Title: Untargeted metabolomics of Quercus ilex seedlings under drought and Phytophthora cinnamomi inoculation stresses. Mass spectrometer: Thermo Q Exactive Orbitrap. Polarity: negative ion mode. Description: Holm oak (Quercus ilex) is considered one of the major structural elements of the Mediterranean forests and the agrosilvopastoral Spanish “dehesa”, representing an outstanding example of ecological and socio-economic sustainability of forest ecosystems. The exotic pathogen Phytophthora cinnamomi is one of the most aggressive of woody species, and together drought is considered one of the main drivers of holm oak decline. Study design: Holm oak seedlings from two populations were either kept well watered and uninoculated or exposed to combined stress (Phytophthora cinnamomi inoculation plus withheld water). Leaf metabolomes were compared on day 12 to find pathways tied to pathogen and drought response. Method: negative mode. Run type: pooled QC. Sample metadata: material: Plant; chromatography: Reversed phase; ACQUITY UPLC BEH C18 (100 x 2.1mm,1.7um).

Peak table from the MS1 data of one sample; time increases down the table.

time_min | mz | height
9.17 | 253.083 | 6.5e5
9.18 | 781.347 | 1.3e6
9.18 | 831.376 | 7.9e5
9.18 | 685.372 | 5.2e5
9.19 | 112.418 | 6.8e5
9.19 | 747.371 | 5.6e5
9.19 | 311.222 | 5.5e5
9.19 | 77.270 | 4.4e5
9.21 | 825.464 | 4.0e6
9.21 | 561.291 | 3.0e6
9.21 | 239.067 | 1.7e6
9.21 | 893.451 | 1.3e6
9.22 | 575.307 | 1.1e6
9.22 | 113.555 | 6.9e5
9.24 | 269.131 | 3.8e6
9.25 | 78.959 | 1.9e6
9.25 | 233.154 | 1.9e6
9.28 | 341.269 | 2.6e6
9.28 | 629.279 | 6.2e5
9.29 | 391.306 | 4.6e5
9.30 | 112.418 | 7.1e5
9.30 | 113.556 | 7.1e5
9.30 | 257.212 | 4.5e5
9.33 | 387.286 | 1.3e6
9.33 | 184.916 | 1.0e6
9.34 | 283.137 | 1.9e6
9.34 | 679.405 | 1.2e6
9.34 | 562.295 | 8.1e5
9.34 | 747.393 | 5.4e5
9.36 | 533.348 | 3.8e6
9.36 | 487.342 | 3.6e6
9.36 | 555.330 | 1.4e6
9.36 | 89.024 | 1.1e6
9.36 | 623.317 | 7.8e5
9.37 | 427.233 | 5.1e5
9.40 | 825.464 | 4.3e6
9.40 | 893.451 | 1.4e6
9.40 | 118.927 | 6.2e5
9.40 | 311.222 | 4.6e5
9.41 | 102.957 | 1.5e6
9.42 | 360.275 | 9.4e5
9.44 | 78.959 | 2.0e6
9.44 | 112.419 | 7.1e5
9.45 | 277.144 | 1.3e6
9.45 | 413.254 | 7.9e5
9.45 | 367.191 | 7.4e5
9.45 | 252.903 | 4.5e5
9.46 | 89.024 | 1.1e6
9.48 | 321.134 | 6.8e5
9.55 | 102.957 | 1.4e6
9.57 | 705.327 | 5.5e5
9.59 | 78.959 | 1.7e6
9.59 | 313.238 | 1.4e6
9.59 | 269.131 | 9.1e5
9.60 | 221.154 | 2.0e6
9.63 | 197.963 | 1.3e6
9.63 | 112.418 | 8.9e5
9.64 | 291.196 | 1.2e6
9.67 | 417.228 | 4.8e5
9.69 | 361.199 | 3.9e6
9.69 | 429.187 | 1.7e6
9.73 | 78.959 | 1.8e6
9.73 | 471.347 | 5.6e5
9.75 | 265.148 | 9.9e5
9.75 | 633.379 | 6.4e5
9.75 | 433.128 | 4.4e5
9.76 | 365.140 | 1.4e6
9.77 | 669.349 | 1.6e6
9.79 | 89.024 | 1.0e6
9.79 | 315.254 | 7.3e5
9.82 | 113.556 | 8.3e5
9.82 | 113.025 | 7.3e5
9.83 | 241.072 | 8.9e5
9.83 | 271.228 | 5.1e5
9.84 | 78.959 | 1.8e6
9.88 | 78.959 | 1.8e6
9.88 | 112.419 | 8.1e5
9.90 | 117.929 | 2.0e6
9.90 | 131.944 | 2.0e6
9.90 | 113.556 | 8.3e5
9.90 | 293.212 | 4.9e5
9.91 | 98.939 | 1.0e6
9.91 | 363.215 | 4.5e5
9.92 | 295.227 | 3.1e6
9.92 | 198.931 | 8.2e5
9.92 | 118.927 | 4.5e5
9.94 | 78.959 | 1.8e6
9.94 | 112.420 | 6.5e5
9.96 | 379.156 | 1.7e6
9.96 | 669.349 | 9.8e5
9.98 | 492.354 | 7.1e5
9.99 | 333.135 | 3.3e6
9.99 | 857.339 | 1.9e6
9.99 | 131.944 | 1.9e6
9.99 | 401.122 | 9.9e5
9.99 | 248.950 | 5.4e5
9.99 | 469.110 | 5.0e5
10.00 | 311.223 | 1.2e6
10.00 | 450.359 | 5.5e5
10.00 | 204.971 | 4.4e5
